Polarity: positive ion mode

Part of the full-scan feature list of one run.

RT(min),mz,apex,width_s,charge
1.92,294.966,2.7e1,4,-
1.92,177.054,7.1e0,10,-
1.94,241.150,1.7e1,14,-
1.96,144.962,2.1e1,7,-
1.96,128.950,1.8e1,18,-
1.96,112.956,1.7e1,10,-
1.96,111.014,6.1e0,9,-
1.97,140.955,3.2e1,9,-
2.01,158.001,1.0e1,6,-
2.01,118.961,1.0e1,8,-
2.01,159.965,9.1e0,10,-
2.04,155.968,1.3e1,12,-
2.04,100.956,1.3e1,5,-
2.06,187.981,9.1e0,5,-
2.06,239.894,6.1e0,12,-
2.06,217.942,6.1e0,10,-
2.09,221.084,1.1e1,11,-
2.09,153.958,1.0e1,13,-
2.11,380.843,1.5e1,21,-
2.11,302.859,1.5e1,10,-
2.11,110.976,1.2e1,22,-
2.11,126.967,1.1e1,17,-
2.13,298.853,1.5e1,9,-
2.14,178.987,1.5e1,11,-
2.14,379.836,1.2e1,7,-
2.14,265.862,1.1e1,7,-
2.16,128.954,2.1e1,5,-
2.16,157.998,1.1e1,13,-
2.18,468.161,2.7e1,7,-
2.18,135.969,1.5e1,24,-
2.18,149.927,7.3e0,12,-
2.18,259.849,7.1e0,5,-
2.18,208.934,7.1e0,7,-
2.18,388.835,6.1e0,8,-
2.18,133.928,5.1e0,4,-
2.19,102.505,9.1e0,8,-
2.21,281.056,2.0e1,8,-
2.21,111.019,1.1e1,8,-
2.23,306.888,9.4e0,5,-
2.24,108.964,1.7e1,13,-
2.24,378.837,1.1e1,18,-
2.24,153.124,1.0e1,13,-
2.24,159.963,9.1e0,7,-
2.24,108.515,9.1e0,12,-
2.24,127.037,6.1e0,7,-
2.24,109.512,5.1e0,8,-
2.26,144.964,1.8e1,12,-
2.26,188.980,1.2e1,8,-
2.28,124.959,1.1e1,16,-
2.30,114.962,3.2e1,7,-
2.30,357.999,2.5e1,7,-
2.30,103.963,1.9e1,12,-
2.30,171.994,1.3e1,6,-
2.31,119.960,1.1e1,13,-
2.31,223.992,9.1e0,11,-
2.33,119.954,1.2e1,6,-
2.35,153.960,1.2e1,12,-
2.35,381.837,1.0e1,15,-
2.36,297.083,2.3e1,8,-
2.36,155.001,1.2e1,10,-
2.38,108.959,1.7e1,6,-
2.40,110.974,9.8e0,7,-
2.41,133.972,2.9e1,14,-
2.41,126.968,1.2e1,10,-
2.41,391.285,6.9e0,8,-
2.43,147.952,2.1e1,14,-
2.43,223.065,1.4e1,13,-
2.45,211.429,6.1e0,9,-
2.47,111.021,1.0e1,13,-
2.48,283.041,1.0e1,7,-
2.50,176.969,1.8e1,4,-
2.50,282.050,8.1e0,17,-
2.52,111.974,9.1e0,13,-
2.53,112.955,1.5e1,7,-
2.53,110.978,1.1e1,19,-
2.57,130.966,2.5e1,33,-
2.58,178.991,1.7e1,8,-
2.58,124.960,1.4e1,11,-
2.60,195.989,2.7e1,3,-
2.60,182.959,2.0e1,12,-
2.60,380.839,1.8e1,7,-
2.60,388.844,8.6e0,11,-
2.62,135.971,1.9e1,33,-
2.62,119.958,1.5e1,20,-
2.64,384.840,1.8e1,11,-
2.64,102.506,1.3e1,27,-
2.64,378.017,1.0e1,6,-
2.65,281.052,2.1e1,19,-
2.65,153.959,1.2e1,12,-
2.65,188.426,5.1e0,6,-
2.67,152.970,5.1e0,10,-
2.69,157.999,1.5e1,14,-
2.69,377.838,1.1e1,12,-
2.69,376.836,7.5e0,8,-
2.70,100.959,1.9e1,11,-
2.70,116.971,1.1e1,17,-
2.72,379.828,8.0e0,8,-
2.74,381.836,1.0e1,12,-
2.75,155.005,9.1e0,10,-
2.77,155.968,1.2e1,14,-
2.77,118.963,9.1e0,24,-
2.79,386.841,1.4e1,8,-
2.82,142.989,3.0e1,22,-
2.82,306.891,1.6e1,11,-
2.82,110.974,1.4e1,12,-
2.82,179.066,1.1e1,9,-
2.84,101.006,2.4e1,9,-
2.84,383.843,1.5e1,8,-
2.84,111.971,7.8e0,12,-
2.84,342.811,5.1e0,8,-
2.86,185.985,1.2e1,8,-
2.86,118.959,9.2e0,8,-
2.86,113.940,8.1e0,8,-
2.86,102.007,7.1e0,11,-
2.86,100.079,3.6e0,7,-
2.87,221.086,1.1e1,8,-
2.89,153.961,1.0e1,16,-
2.91,114.965,2.7e1,10,-
2.91,126.968,1.7e1,10,-
2.91,329.821,6.1e0,8,-
2.92,281.047,2.1e1,12,-
2.92,223.064,1.8e1,21,-
2.92,243.886,1.0e1,14,-
2.94,112.954,1.8e1,11,-
2.94,301.859,8.2e0,11,-
2.94,189.926,7.1e0,9,-
2.94,105.962,4.1e0,5,-
2.96,108.516,1.4e1,10,-
2.96,158.006,1.1e1,12,-
2.96,272.860,6.1e0,12,-
2.98,128.949,2.7e1,19,-
2.98,100.955,1.7e1,6,-
2.98,386.582,1.5e1,4,-
2.98,103.963,1.3e1,10,-
3.01,384.840,1.9e1,21,-
3.01,110.977,1.0e1,10,-
3.03,130.968,2.3e1,16,-
3.03,119.956,1.8e1,7,-
3.03,161.969,1.2e1,12,-
3.03,179.064,9.1e0,6,-
3.03,386.842,9.1e0,5,-
3.04,267.899,1.9e1,12,-
3.04,155.005,1.3e1,7,-
3.06,182.960,2.5e1,33,-
3.06,185.985,1.7e1,16,-
3.08,298.082,2.8e1,10,-
3.08,141.984,2.4e1,11,-
3.08,108.961,2.1e1,33,-
3.08,100.959,1.5e1,14,-
3.08,377.841,1.3e1,15,-
3.10,146.953,9.1e0,11,-
3.11,300.860,1.6e1,16,-
3.11,211.427,8.1e0,9,-
3.11,208.935,5.1e0,6,-
3.13,112.955,2.4e1,8,-
3.13,304.848,1.6e1,8,-
3.15,382.838,2.0e1,9,-
3.15,101.093,9.1e0,7,-
3.16,111.019,2.6e1,24,-
3.16,145.048,2.0e1,5,-
3.16,102.508,1.2e1,10,-
3.16,191.028,9.1e0,6,-
3.18,313.901,1.6e1,8,-
3.20,297.086,2.7e1,10,-
3.20,158.002,1.8e1,14,-
3.20,193.048,1.3e1,6,-
3.20,153.129,8.1e0,16,-
3.28,366.126,2.9e1,6,-
3.28,109.028,1.6e1,7,-
3.30,393.052,3.0e1,4,-
3.33,112.957,1.7e1,8,-
3.35,142.991,2.6e1,6,-
3.37,128.950,2.7e1,12,-
3.44,501.967,1.2e1,7,-
3.45,128.033,1.1e1,11,-
3.49,157.998,1.2e1,8,-
3.54,142.985,2.8e1,9,-
3.55,110.978,1.0e1,19,-
3.59,118.960,9.1e0,11,-
3.61,223.989,1.0e1,7,-
3.62,112.956,2.2e1,12,-
3.62,116.972,1.4e1,8,-
3.64,384.838,1.7e1,7,-
3.64,223.057,1.1e1,7,-
3.64,379.836,1.0e1,10,-
3.67,182.961,2.9e1,15,-
3.67,383.841,1.5e1,9,-
3.67,113.937,9.1e0,6,-
3.69,146.060,8.7e0,17,-
3.71,297.077,2.7e1,28,-
3.71,114.963,2.4e1,11,-
3.71,159.966,1.5e1,9,-
3.71,102.507,1.4e1,8,-
3.71,161.971,1.1e1,19,-
3.71,211.428,5.5e0,6,-
3.74,128.953,2.5e1,22,-
3.74,149.935,1.4e1,13,-
3.74,112.015,1.4e1,15,-
3.74,184.920,1.4e1,13,-
3.78,382.847,1.5e1,10,-
